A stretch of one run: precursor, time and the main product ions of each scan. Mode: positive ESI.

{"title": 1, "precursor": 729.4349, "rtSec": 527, "mzs": [249.1491, 585.4152, 586.4221, 277.1808, 613.4445, 137.0589, 267.1591, 184.0727, 601.5225, 250.1521, 337.2730, 614.4435, 587.5049, 588.5079, 323.1820, 221.1537, 603.4200, 203.1427], "intensities": [100, 62, 36, 33, 30, 29, 27, 20, 20, 17, 14, 12, 12, 12, 10, 9, 9, 8]}

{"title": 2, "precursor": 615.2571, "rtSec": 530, "mzs": [539.2395, 491.3734, 540.2440, 519.4033, 492.3751, 109.0994, 612.9116, 612.4161, 173.1183, 263.2386, 155.1057, 541.2463, 121.1031, 493.3685, 615.2654, 613.4143, 520.4085, 337.2725], "intensities": [100, 75, 42, 14, 13, 11, 10, 8, 8, 7, 7, 5, 4, 4, 4, 3, 3, 3]}

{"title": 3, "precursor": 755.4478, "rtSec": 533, "mzs": [277.1805, 611.4319, 184.0744, 612.4362, 137.0589, 249.1853, 278.1825, 335.2571, 231.1725, 351.2150, 613.4354, 295.1909, 629.4408, 573.4876, 203.1815, 135.1177, 336.2647, 250.1845], "intensities": [100, 90, 50, 36, 33, 23, 16, 13, 12, 12, 11, 9, 9, 8, 5, 4, 4, 4]}

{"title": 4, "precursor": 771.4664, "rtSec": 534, "mzs": [771.4669, 611.4290, 651.4260, 184.0708, 277.1765, 195.0023, 493.2442, 612.4311, 519.2914, 278.1865, 597.4954, 520.2969, 95.0855, 613.4576, 768.5701], "intensities": [100, 35, 30, 27, 19, 16, 12, 12, 12, 9, 6, 5, 4, 4, 4]}

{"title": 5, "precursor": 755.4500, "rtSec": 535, "mzs": [277.1797, 611.4307, 184.0745, 612.4343, 249.1856, 137.0602, 278.1833, 231.1753, 335.2559, 351.2172, 613.4409, 629.4389, 573.4833, 295.1889, 203.1792, 630.4456, 147.1171, 250.1907], "intensities": [100, 91, 41, 36, 27, 27, 16, 14, 10, 9, 8, 8, 8, 6, 5, 5, 3, 3]}

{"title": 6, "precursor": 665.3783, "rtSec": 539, "mzs": [539.3713, 665.3771, 540.3754, 148.9977, 517.3883, 541.3823, 622.0186, 518.4039, 465.2400, 387.1543, 557.3854, 623.0346, 155.0093, 519.3921], "intensities": [100, 44, 33, 26, 11, 10, 8, 6, 6, 6, 6, 5, 4, 4]}

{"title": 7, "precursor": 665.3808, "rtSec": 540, "mzs": [539.3718, 665.3799, 540.3730, 148.9982, 517.3892, 622.0258, 541.3828, 387.1418, 557.3743, 523.4322, 167.0081], "intensities": [100, 57, 40, 29, 19, 10, 9, 6, 5, 5, 4]}

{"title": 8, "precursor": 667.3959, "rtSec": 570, "mzs": [541.3864, 667.3947, 542.3908, 148.9977, 664.4367, 543.3981, 519.4080, 559.4009, 387.1552, 520.4136, 664.9420, 467.2481, 560.4026, 665.4441, 331.1803, 388.1650, 665.3991, 147.1178], "intensities": [100, 67, 33, 30, 9, 9, 8, 7, 6, 4, 4, 3, 3, 2, 2, 2, 2, 2]}

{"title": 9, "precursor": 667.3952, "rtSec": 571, "mzs": [541.3880, 667.3961, 664.4385, 664.9409, 148.9971, 542.3924, 665.4378, 519.4072, 559.3997, 520.4126, 387.1549, 543.3944, 167.0072, 560.4070, 521.4122, 467.2682, 485.2603, 405.1700], "intensities": [100, 84, 50, 38, 37, 35, 23, 17, 8, 7, 7, 7, 5, 5, 4, 4, 3, 3]}

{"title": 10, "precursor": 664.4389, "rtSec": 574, "mzs": [541.3868, 519.4053, 148.9980, 542.3917, 664.4364, 520.4105, 387.1534, 541.3165, 147.1155, 333.2030, 467.2591, 337.2752, 521.4119, 559.3959, 137.1339, 329.0829, 557.4015], "intensities": [100, 44, 33, 25, 25, 17, 7, 6, 5, 5, 4, 4, 4, 4, 4, 3, 3]}

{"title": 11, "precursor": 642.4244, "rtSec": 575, "mzs": [519.4026, 642.4224, 520.4086, 148.9958, 263.2379, 123.1152, 137.1314, 599.4226, 183.0402, 497.4200, 201.1445, 337.2679, 95.0876, 257.1710, 521.4054, 640.4095, 147.1186, 600.4312], "intensities": [100, 75, 25, 12, 11, 9, 8, 8, 8, 8, 7, 7, 6, 6, 6, 6, 5, 5]}

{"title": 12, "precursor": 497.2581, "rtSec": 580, "mzs": [494.5663, 495.5683, 189.0050, 135.1120, 335.2618, 215.0195, 225.0427], "intensities": [100, 45, 9, 8, 7, 6, 6]}

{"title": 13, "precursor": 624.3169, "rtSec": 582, "mzs": [621.3080, 622.3111, 561.2869, 562.2897, 622.0282, 593.2775, 461.2334, 563.2930, 533.2562, 460.2252, 594.2814, 624.3174], "intensities": [100, 51, 23, 10, 9, 4, 2, 2, 2, 2, 1, 1]}

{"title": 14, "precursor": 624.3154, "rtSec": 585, "mzs": [621.3079, 622.0289, 622.3108, 561.2864, 562.2896, 540.0063, 593.2781, 477.9905, 558.0175, 461.2323, 460.2261, 563.2920, 393.9701, 475.9934, 594.2805, 624.3153, 455.9875, 533.2565], "intensities": [100, 78, 48, 23, 9, 8, 3, 3, 3, 2, 2, 2, 2, 2, 2, 1, 1, 1]}

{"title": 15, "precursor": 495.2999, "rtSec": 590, "mzs": [495.2987, 493.2276], "intensities": [100, 9]}

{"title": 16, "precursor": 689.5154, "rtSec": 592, "mzs": [689.5160, 545.4536, 546.4597], "intensities": [100, 2, 2]}

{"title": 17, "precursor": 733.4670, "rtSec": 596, "mzs": [589.4471, 277.1798, 590.4496, 137.0594, 249.1843, 278.1842, 313.2753, 591.4532, 351.2152, 231.1742, 295.1913, 607.4606, 589.5161, 183.0420, 608.4662, 203.1782, 149.0949, 111.0437], "intensities": [100, 95, 41, 25, 23, 19, 12, 11, 10, 8, 8, 8, 6, 5, 4, 4, 4, 4]}

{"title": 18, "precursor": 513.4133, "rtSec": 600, "mzs": [513.4126, 262.2529, 510.5868, 511.5935, 263.2549], "intensities": [100, 44, 20, 6, 5]}

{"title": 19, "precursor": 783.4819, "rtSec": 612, "mzs": [184.0735, 277.1798, 611.4311, 612.4340, 137.0594, 657.4744, 249.1847, 278.1837, 231.1746, 613.4377, 658.4744, 295.1896, 185.0771, 351.2182, 335.2581, 203.1790, 595.4734, 659.4807], "intensities": [100, 93, 83, 35, 21, 20, 19, 15, 9, 9, 8, 6, 5, 4, 4, 4, 3, 3]}

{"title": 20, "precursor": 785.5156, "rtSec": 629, "mzs": [184.0731, 785.5143, 185.0775, 643.5273, 277.1794, 387.2961, 611.4329, 782.5687, 644.5331, 198.9747, 475.2852, 571.4734, 641.5129, 599.4991, 763.0119, 417.2603, 783.5331, 329.2469], "intensities": [100, 65, 5, 5, 4, 3, 3, 3, 2, 2, 2, 2, 2, 2, 2, 2, 2, 2]}

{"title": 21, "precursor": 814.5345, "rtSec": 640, "mzs": [814.5334, 591.4949, 184.0733, 687.6248, 87.0445, 592.4927, 475.2892, 591.3742, 791.5302, 353.2590, 175.1352, 579.2875, 628.5489, 313.2686, 146.0952, 766.5048, 580.2752, 708.4489], "intensities": [100, 23, 11, 8, 6, 4, 4, 4, 3, 3, 3, 3, 3, 3, 3, 2, 2, 2]}

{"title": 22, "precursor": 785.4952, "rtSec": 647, "mzs": [613.4474, 277.1800, 614.4506, 184.0738, 597.4903, 659.4885, 137.0592, 249.1853, 278.1833, 231.1738, 335.2590, 598.4936, 660.4919, 295.1914, 341.3025, 337.2712, 615.4565, 261.2202], "intensities": [100, 99, 43, 38, 24, 23, 22, 20, 18, 13, 11, 11, 10, 8, 8, 7, 7, 6]}

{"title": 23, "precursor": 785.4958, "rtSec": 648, "mzs": [277.1801, 613.4465, 184.0739, 614.4499, 249.1859, 137.0593, 659.4899, 597.4901, 278.1837, 660.4934, 598.4936, 231.1741, 615.4489, 295.1888, 337.2781, 351.2193, 250.1880, 263.2371], "intensities": [100, 85, 38, 38, 23, 22, 22, 20, 19, 11, 11, 9, 7, 7, 6, 6, 5, 4]}

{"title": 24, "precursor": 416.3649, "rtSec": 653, "mzs": [151.0754, 416.3658, 150.0672, 191.1069, 152.0804, 177.0900, 123.0806, 192.1098, 122.0718, 205.1208, 164.0832, 149.0959, 165.0907, 138.0664, 135.0796, 153.0831, 173.0980, 373.3128], "intensities": [100, 26, 25, 18, 15, 5, 5, 3, 3, 2, 2, 2, 2, 1, 1, 1, 1, 1]}

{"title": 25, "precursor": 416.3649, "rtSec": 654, "mzs": [151.0752, 150.0678, 416.3655, 191.1060, 152.0799, 177.0906, 123.0791, 192.1083, 122.0715, 164.0824, 163.0738, 173.0920, 205.1218, 413.3154, 107.0518, 137.0609, 149.0962, 95.0838], "intensities": [100, 25, 21, 21, 15, 7, 4, 3, 2, 2, 2, 1, 1, 1, 1, 1, 1, 1]}

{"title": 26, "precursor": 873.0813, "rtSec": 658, "mzs": [873.0768, 475.2904, 649.4130, 533.3246, 870.5949, 417.2497, 87.0439, 707.4509, 591.3702, 765.5021, 823.5472, 708.4614, 593.2809, 869.5552, 184.0737, 418.2480, 476.2890, 850.0667], "intensities": [100, 5, 4, 4, 3, 3, 3, 3, 3, 2, 2, 2, 2, 2, 2, 2, 2, 2]}

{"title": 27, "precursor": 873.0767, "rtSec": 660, "mzs": [873.0787, 870.5553, 591.3685, 475.2898, 594.2703, 649.4203, 765.5021, 869.5545, 533.3325, 417.2403, 707.4586, 87.0451, 593.2786, 200.1213, 823.5358, 206.1468, 824.5307, 359.2105], "intensities": [100, 5, 5, 5, 4, 4, 4, 4, 3, 3, 3, 3, 3, 2, 2, 2, 2, 1]}

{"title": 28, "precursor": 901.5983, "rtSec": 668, "mzs": [901.5972, 533.3270, 649.4084, 417.2460, 200.1197, 475.2823, 899.6236, 591.3704, 765.5014, 707.4556, 625.2674, 899.1190, 87.0441, 99.0796, 823.5399, 708.4545, 650.4160, 229.1412], "intensities": [100, 6, 6, 4, 4, 4, 4, 4, 4, 3, 3, 3, 3, 2, 2, 2, 2, 2]}

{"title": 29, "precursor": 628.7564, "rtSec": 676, "mzs": [628.7599, 360.3238, 522.4671, 598.8086, 426.3790, 625.3003, 95.0871, 563.3759], "intensities": [100, 7, 5, 5, 5, 5, 5, 5]}

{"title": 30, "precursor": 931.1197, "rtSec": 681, "mzs": [931.1204, 928.6371, 823.5389, 475.2871, 533.3323, 928.1416, 649.4154, 200.1207, 765.4930, 591.3666, 359.2001, 707.4269, 157.1179, 87.0434, 929.6186, 707.4658, 417.2431, 767.4482], "intensities": [100, 5, 4, 4, 3, 3, 3, 3, 3, 3, 3, 3, 3, 3, 3, 2, 2, 2]}

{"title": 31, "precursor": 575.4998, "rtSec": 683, "mzs": [575.5009, 515.4796, 516.4761], "intensities": [100, 10, 4]}

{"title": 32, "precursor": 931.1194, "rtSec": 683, "mzs": [931.1205, 928.6454, 765.4841, 475.2881, 417.2464, 591.3723, 649.4188, 767.4697, 881.5790, 203.1296, 215.1580], "intensities": [100, 6, 4, 4, 4, 3, 3, 3, 3, 2, 2]}

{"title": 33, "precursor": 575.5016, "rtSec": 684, "mzs": [575.5003, 515.4780], "intensities": [100, 8]}

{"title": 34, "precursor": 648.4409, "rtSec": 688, "mzs": [648.4394, 337.1058, 519.4048, 117.0889], "intensities": [100, 14, 5, 3]}

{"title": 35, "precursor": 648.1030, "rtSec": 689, "mzs": [648.1022, 337.1024, 467.3103, 523.4360, 563.3692, 438.7915, 475.2878, 389.2477, 409.2725, 545.3635, 621.4272, 533.3176, 519.3989], "intensities": [100, 8, 4, 4, 3, 3, 3, 3, 3, 3, 2, 2, 2]}

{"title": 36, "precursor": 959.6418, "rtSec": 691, "mzs": [959.6395, 823.5402, 957.1653, 533.3315, 707.4559, 87.0445, 591.3810, 765.5013, 417.2469, 649.4053, 957.6659, 475.2903, 650.4103, 940.6341, 881.5803, 939.6219, 766.5189], "intensities": [100, 4, 3, 3, 3, 3, 3, 2, 2, 2, 2, 2, 2, 2, 2, 2, 1]}

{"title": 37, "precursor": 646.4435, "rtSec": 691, "mzs": [519.3976, 337.1028, 475.2892, 510.3285, 632.4223, 563.3706, 438.2850, 389.2503, 520.4070, 117.0937, 467.8134], "intensities": [100, 94, 82, 67, 65, 54, 53, 50, 49, 46, 45]}

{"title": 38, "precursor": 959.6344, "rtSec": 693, "mzs": [959.6390, 957.1586, 475.2867, 707.4603, 157.1230, 533.3339, 87.0426, 957.6711, 591.3651, 708.4613, 824.5330, 765.4948, 417.2456, 823.5439, 679.4590, 649.4042, 186.1218, 939.6196], "intensities": [100, 6, 3, 3, 3, 3, 3, 3, 3, 3, 3, 3, 3, 3, 2, 2, 2, 2]}

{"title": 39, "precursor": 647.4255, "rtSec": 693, "mzs": [647.4184, 519.4051, 520.4061, 337.1070, 645.4445, 337.2761, 467.3109], "intensities": [100, 31, 13, 11, 8, 8, 7]}

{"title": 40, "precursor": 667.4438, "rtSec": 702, "mzs": [667.4474, 664.4348, 664.8248, 651.4350, 651.7718, 496.3353, 664.2424, 665.0275, 664.6205, 452.2968], "intensities": [100, 5, 4, 4, 4, 3, 3, 3, 3, 2]}

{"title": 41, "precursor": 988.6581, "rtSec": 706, "mzs": [988.6620, 986.6783, 87.0430, 649.3965, 986.1881, 823.5234], "intensities": [100, 6, 5, 4, 4, 4]}

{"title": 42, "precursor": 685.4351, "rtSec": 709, "mzs": [685.4362, 683.4285], "intensities": [100, 1]}

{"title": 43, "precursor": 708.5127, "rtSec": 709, "mzs": [663.4534, 551.3289, 607.3914, 495.2675, 664.4548, 608.3953, 552.3342, 496.2708, 439.2035, 665.4541, 609.4044, 553.3326, 497.2753, 687.4801, 440.2047, 708.5148, 607.2862, 706.1271], "intensities": [100, 90, 90, 64, 46, 45, 28, 16, 12, 11, 9, 4, 4, 4, 3, 3, 3, 2]}

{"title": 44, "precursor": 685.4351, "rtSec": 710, "mzs": [685.4353], "intensities": [100]}

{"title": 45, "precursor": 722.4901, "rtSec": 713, "mzs": [685.4360, 686.4401, 148.9973, 551.3270, 607.3925, 597.4835, 663.4544, 495.2665, 577.5192, 552.3335, 599.5025, 496.2643, 608.3972, 598.4922, 664.4577, 687.4512, 719.4618, 575.5054], "intensities": [100, 32, 10, 9, 9, 7, 6, 6, 4, 4, 3, 3, 3, 2, 2, 2, 2, 2]}

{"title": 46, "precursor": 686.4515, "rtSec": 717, "mzs": [686.4515, 670.7825, 684.8425, 671.1202, 671.4442, 475.2892, 649.4188, 684.6494], "intensities": [100, 5, 5, 4, 3, 3, 3, 3]}

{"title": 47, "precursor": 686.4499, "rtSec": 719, "mzs": [686.4492, 684.6479, 684.8436, 670.7792, 616.4989, 671.4450, 475.2806, 671.1198, 568.3759, 621.4122, 467.3026, 539.3539, 458.8118, 683.9568, 452.2804], "intensities": [100, 7, 6, 5, 5, 4, 4, 4, 3, 3, 3, 3, 2, 2, 2]}

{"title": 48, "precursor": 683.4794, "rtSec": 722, "mzs": [615.4979, 616.5001, 617.4990, 670.7888, 671.1130, 475.2913, 467.3109, 496.3353, 389.2520, 671.4481, 681.4544, 409.2546], "intensities": [100, 45, 12, 9, 9, 7, 6, 5, 4, 4, 4, 4]}

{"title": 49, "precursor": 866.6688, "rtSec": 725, "mzs": [593.2757, 592.2682, 533.2551, 866.6701, 594.2796, 534.2599, 520.2503, 531.2413], "intensities": [100, 43, 41, 30, 19, 6, 1, 1]}

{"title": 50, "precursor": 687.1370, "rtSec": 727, "mzs": [687.1346, 685.4322, 621.4322], "intensities": [100, 4, 3]}

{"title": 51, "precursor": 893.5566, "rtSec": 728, "mzs": [539.2420, 893.5568, 540.2447, 615.2577, 616.2632, 541.2465, 614.2524, 583.2301, 617.2667, 584.2326, 538.2347, 542.2333, 555.2345, 571.2772], "intensities": [100, 39, 37, 31, 14, 8, 5, 4, 2, 2, 2, 1, 1, 1]}

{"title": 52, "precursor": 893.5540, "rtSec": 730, "mzs": [539.2421, 893.5550, 540.2452, 615.2572, 616.2595, 541.2490, 583.2323, 614.2485, 617.2667, 538.2297, 539.1401, 542.2495], "intensities": [100, 37, 32, 28, 11, 6, 4, 3, 3, 2, 1, 1]}

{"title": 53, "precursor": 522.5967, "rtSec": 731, "mzs": [522.5967], "intensities": [100]}

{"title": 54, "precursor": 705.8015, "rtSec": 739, "mzs": [705.7999, 704.2214, 577.5252, 641.5093, 703.4896, 409.2666, 703.5473, 703.7188, 423.2650, 703.9762], "intensities": [100, 18, 17, 14, 14, 13, 11, 11, 10, 10]}

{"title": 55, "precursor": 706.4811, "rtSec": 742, "mzs": [706.4794, 703.7266, 559.4665, 703.4576, 438.2883, 577.5158, 703.5317, 704.4698, 496.3297, 691.1360, 704.2009], "intensities": [100, 8, 6, 6, 5, 5, 5, 5, 4, 4, 4]}

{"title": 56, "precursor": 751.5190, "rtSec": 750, "mzs": [148.9975, 751.5239, 625.5175, 603.5316, 748.4988, 626.5165, 749.5042, 467.2609, 604.5375, 623.4999, 747.4877, 485.2505, 468.2550, 150.0020, 95.0808, 471.2885, 625.4451, 748.4245], "intensities": [100, 87, 52, 32, 21, 20, 14, 12, 11, 6, 6, 6, 6, 6, 5, 5, 5, 5]}

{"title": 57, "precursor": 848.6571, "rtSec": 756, "mzs": [848.6600, 846.0615, 846.5540, 845.5854, 810.0504], "intensities": [100, 2, 2, 1, 1]}

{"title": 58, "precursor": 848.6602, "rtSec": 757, "mzs": [848.6617, 846.5513, 845.0623, 846.2983], "intensities": [100, 3, 3, 2]}

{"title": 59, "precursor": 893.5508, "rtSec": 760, "mzs": [539.2423, 893.5541, 615.2576, 540.2440, 616.2589, 614.2461, 541.2360, 583.2321, 617.2709, 538.2388], "intensities": [100, 81, 57, 41, 20, 7, 6, 4, 3, 3]}

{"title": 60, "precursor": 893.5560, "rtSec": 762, "mzs": [539.2407, 893.5559, 615.2574, 540.2450, 616.2600, 541.2468, 583.2304, 617.2585, 614.2462, 584.2346, 538.2303, 540.1648, 542.2458, 539.1155], "intensities": [100, 62, 45, 31, 14, 6, 5, 3, 3, 2, 2, 1, 1, 1]}

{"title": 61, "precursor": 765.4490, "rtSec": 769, "mzs": [765.4440, 323.1950, 195.0032, 487.2209, 465.2377, 170.9812, 466.2445, 488.2194, 763.4780, 324.1992, 595.4778, 573.4852, 101.0693], "intensities": [100, 15, 14, 13, 8, 6, 4, 3, 3, 3, 3, 2, 2]}

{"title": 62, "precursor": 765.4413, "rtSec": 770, "mzs": [765.4439, 323.1951, 487.2177, 465.2368, 195.0032, 170.9786, 595.4747, 324.2068, 488.2261, 431.1868, 596.4738, 466.2513, 763.4984, 573.4922, 211.0127, 325.2084], "intensities": [100, 19, 19, 14, 12, 5, 4, 3, 3, 2, 2, 2, 2, 2, 1, 1]}

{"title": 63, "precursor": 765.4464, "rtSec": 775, "mzs": [765.4443, 323.1961, 487.2178, 465.2395, 170.9800, 195.0023, 595.4707, 466.2448, 488.2246, 324.1998, 596.4836, 431.1948, 101.0715, 124.9396, 323.1469, 737.4100, 573.4810], "intensities": [100, 18, 16, 12, 6, 5, 3, 3, 3, 3, 2, 2, 1, 1, 1, 1, 1]}

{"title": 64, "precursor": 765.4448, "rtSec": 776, "mzs": [765.4447, 487.2208, 323.1936, 465.2394, 195.0030, 488.2263, 595.4658, 170.9803, 466.2371, 324.1964, 596.4758, 211.0130, 431.1947, 763.4923, 573.4953, 637.4810, 101.0734, 467.2448], "intensities": [100, 18, 16, 11, 8, 5, 5, 5, 4, 3, 2, 1, 1, 1, 1, 1, 1, 1]}

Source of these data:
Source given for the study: food metagenome
Mass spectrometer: maXis
Method: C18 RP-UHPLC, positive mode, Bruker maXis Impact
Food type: Cucumber_raw
Setting: food
Extract: ethanol
Material: cucumber
Title: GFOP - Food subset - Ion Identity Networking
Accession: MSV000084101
